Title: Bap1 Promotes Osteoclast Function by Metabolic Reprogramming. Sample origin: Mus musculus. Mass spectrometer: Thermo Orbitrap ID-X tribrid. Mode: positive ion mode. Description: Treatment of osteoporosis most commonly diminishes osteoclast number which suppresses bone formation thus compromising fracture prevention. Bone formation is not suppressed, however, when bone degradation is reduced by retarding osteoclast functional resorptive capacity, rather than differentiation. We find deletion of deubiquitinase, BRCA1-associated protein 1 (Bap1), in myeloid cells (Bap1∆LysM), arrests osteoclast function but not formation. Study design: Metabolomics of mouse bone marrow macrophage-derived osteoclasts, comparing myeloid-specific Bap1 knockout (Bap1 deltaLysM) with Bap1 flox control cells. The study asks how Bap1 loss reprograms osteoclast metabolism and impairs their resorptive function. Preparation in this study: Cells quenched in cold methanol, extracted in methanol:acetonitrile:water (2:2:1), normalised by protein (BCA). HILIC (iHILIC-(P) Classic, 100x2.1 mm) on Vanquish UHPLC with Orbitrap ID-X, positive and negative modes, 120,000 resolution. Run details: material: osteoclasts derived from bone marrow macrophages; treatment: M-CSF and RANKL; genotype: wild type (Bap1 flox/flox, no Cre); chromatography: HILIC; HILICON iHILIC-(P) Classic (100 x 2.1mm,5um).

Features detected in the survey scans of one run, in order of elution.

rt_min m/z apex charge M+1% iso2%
3.04 410.275 6.4e3 - - -
3.07 104.107 3.1e4 - - -
3.07 269.222 1.7e4 - - -
3.07 212.074 1.5e4 - - -
3.07 841.404 1.3e4 - - -
3.07 371.193 1.0e4 - - -
3.07 112.076 9.2e3 - - -
3.07 193.134 6.8e3 - - -
3.10 571.356 7.0e4 1 35 -
3.10 113.060 1.4e4 - - -
3.10 179.107 1.2e4 - - -
3.10 365.207 1.1e4 - - -
3.13 114.066 1.7e5 - - -
3.13 164.057 7.2e4 - - -
3.13 141.113 4.6e4 - - -
3.13 186.112 1.0e4 - - -
3.16 472.349 1.8e4 - - -
3.16 156.077 1.1e4 - - -
3.16 412.254 9.9e3 - - -
3.16 157.086 9.0e3 - - -
3.19 74.096 1.3e5 - - -
3.19 123.056 1.1e5 - - -
3.19 631.393 6.6e4 1 35 -
3.19 362.327 5.3e4 - - -
3.19 569.402 1.6e4 - - -
3.19 196.108 1.3e4 - - -
3.19 109.101 1.3e4 - - -
3.19 137.071 1.1e4 - - -
3.19 228.123 6.7e3 - - -
3.22 316.200 9.2e4 2 37 -
3.22 239.175 5.5e4 - - -
3.22 166.091 3.1e4 - - -
3.22 242.284 2.9e4 - - -
3.22 189.069 1.8e4 - - -
3.22 491.223 1.6e4 - - -
3.22 210.043 1.5e4 - - -
3.22 202.109 1.0e4 - - -
3.22 338.217 1.0e4 - - -
3.22 151.061 9.1e3 - - -
3.22 119.086 8.1e3 - - -
3.22 237.148 7.0e3 - - -
3.22 159.117 6.5e3 - - -
3.25 144.102 4.5e4 - - -
3.25 208.118 1.4e4 - - -
3.25 95.086 1.4e4 - - -
3.25 195.088 1.1e4 - - -
3.25 87.092 1.0e4 - - -
3.25 144.066 8.3e3 - - -
3.25 362.217 6.5e3 - - -
3.28 120.083 5.2e4 - - -
3.28 282.191 3.0e4 - - -
3.28 286.310 2.9e4 - - -
3.28 93.070 2.3e4 - - -
3.28 472.254 1.5e4 - - -
3.28 189.087 1.3e4 - - -
3.28 194.118 1.2e4 - - -
3.28 166.093 1.1e4 - - -
3.28 103.131 9.3e3 - - -
3.28 134.081 8.2e3 - - -
3.28 634.841 6.8e3 - - -
3.31 91.054 9.0e4 - - -
3.31 284.295 4.1e4 1 23 -
3.31 131.049 3.8e4 - - -
3.31 120.084 3.5e4 - - -
3.31 149.060 3.4e4 - - -
3.31 144.081 3.3e4 - - -
3.31 166.091 2.6e4 - - -
3.31 119.073 1.9e4 - - -
3.31 227.139 1.9e4 - - -
3.31 169.097 1.9e4 - - -
3.31 300.201 8.8e3 - - -
3.31 126.078 8.5e3 - - -
3.31 113.107 7.8e3 - - -
3.31 234.206 6.7e3 - - -
3.34 341.182 7.3e4 - - -
3.34 570.329 6.9e4 - - -
3.34 76.076 6.5e4 - - -
3.34 102.046 3.7e4 - - -
3.34 106.086 2.7e4 - - -
3.34 239.139 1.8e4 - - -
3.34 107.049 1.7e4 - - -
3.34 383.218 1.5e4 - - -
3.34 276.196 1.3e4 - - -
3.34 215.128 1.3e4 - - -
3.34 382.244 1.3e4 - - -
3.34 95.049 9.7e3 - - -
3.34 283.175 8.6e3 - - -
3.34 724.528 8.1e3 - - -
3.34 165.102 7.7e3 - - -
3.34 177.096 7.7e3 - - -
3.34 70.065 7.2e3 - - -
3.34 137.107 7.2e3 - - -
3.34 471.247 6.8e3 - - -
3.34 350.327 6.0e3 - - -
3.37 368.425 5.8e4 1 33 -
3.37 455.189 5.8e4 - - -
3.37 120.084 3.0e4 - - -
3.37 237.087 2.9e4 - - -
3.37 120.078 2.8e4 - - -
3.37 634.340 2.2e4 - - -
3.37 105.070 1.5e4 - - -
3.37 111.067 1.4e4 - - -
3.37 139.075 1.3e4 - - -
3.37 120.085 1.2e4 - - -
3.37 160.097 1.1e4 - - -
3.37 109.065 1.0e4 - - -
3.37 211.133 8.8e3 - - -
3.37 231.124 7.7e3 - - -
3.37 157.061 7.0e3 - - -
3.40 91.029 1.2e5 - - -
3.40 89.071 5.5e4 - - -
3.40 113.048 2.0e4 - - -
3.40 95.024 1.8e4 - - -
3.40 115.075 1.4e4 - - -
3.40 188.070 1.2e4 - - -
3.40 344.228 1.2e4 - - -
3.40 135.067 8.9e3 - - -
3.40 96.056 6.4e3 - - -
3.43 228.098 1.5e5 1 9 -
3.43 326.378 1.4e5 1 20 -
3.43 242.158 5.9e4 - - -
3.43 718.022 2.3e4 - - -
3.43 461.254 1.8e4 - - -
3.43 129.066 1.8e4 - - -
3.43 111.080 1.4e4 - - -
3.43 94.040 1.1e4 - - -
3.43 441.250 1.0e4 - - -
3.43 295.190 9.4e3 - - -
3.43 99.075 9.2e3 - - -
3.43 122.060 8.1e3 - - -
3.43 205.082 5.7e3 - - -
3.46 571.332 2.5e4 - - -
3.46 108.068 1.7e4 - - -
3.46 350.218 1.5e4 - - -
3.46 500.356 1.4e4 - - -
3.46 224.128 6.6e3 - - -
3.46 210.050 5.7e3 - - -
3.49 127.073 4.3e4 - - -
3.49 340.394 2.4e4 - - -
3.49 276.101 2.1e4 - - -
3.49 130.086 1.8e4 - - -
3.49 237.123 1.2e4 - - -
3.49 365.207 1.1e4 - - -
3.49 208.127 1.0e4 - - -
3.49 114.068 7.9e3 - - -
3.52 298.347 1.4e5 1 23 -
3.52 194.070 1.5e4 - - -
3.52 147.113 1.0e4 - - -
3.55 214.253 1.6e4 - - -
3.55 430.302 9.1e3 - - -
3.58 368.352 2.8e4 - - -
3.58 288.005 1.8e4 - - -
3.58 196.067 1.4e4 - - -
3.61 166.107 2.6e4 - - -
3.64 118.090 1.0e5 - - -
3.64 395.047 6.9e4 - - -
3.64 119.083 6.0e4 - - -
3.64 118.083 5.7e4 - - -
3.64 450.048 4.2e4 - - -
3.64 435.271 3.3e4 - - -
3.64 365.550 2.8e4 - - -
3.64 716.026 2.1e4 - - -
3.64 239.149 2.1e4 - - -
3.64 716.347 1.9e4 - - -
3.64 79.008 1.6e4 - - -
3.67 707.076 1.5e5 - - -
3.67 391.054 1.3e5 - - -
3.67 499.057 1.3e5 - - -
3.67 270.315 1.3e5 - - -
3.67 721.055 1.1e5 - - -
3.67 389.057 9.8e4 - - -
3.67 497.060 7.4e4 - - -
3.67 553.059 7.1e4 - - -
3.67 407.265 6.6e4 1 38 -
3.67 501.054 6.5e4 - - -
3.67 605.064 6.4e4 1 30 104
3.67 745.373 5.5e4 - - -
3.67 503.051 5.1e4 - - -
3.67 555.056 4.9e4 1 50 -
3.67 660.063 4.4e4 - - -
3.67 550.063 4.3e4 - - -
3.67 658.067 4.2e4 - - -
3.67 794.352 3.5e4 2 48 -
3.67 228.196 3.5e4 - - -
3.67 83.082 3.3e4 - - -
3.67 369.152 3.3e4 - - -
3.67 343.006 3.2e4 - - -
3.67 418.553 3.1e4 - - -
3.67 420.550 3.1e4 - - -
3.67 604.066 3.0e4 - - -
3.67 603.066 2.9e4 - - -
3.67 111.092 2.9e4 - - -
3.67 722.017 2.8e4 - - -
3.67 83.083 2.8e4 - - -
3.67 79.230 2.7e4 - - -
3.67 102.055 2.7e4 - - -
3.67 79.229 2.6e4 - - -
3.67 873.076 2.3e4 - - -
3.67 122.098 2.1e4 - - -
3.67 662.062 2.1e4 - - -
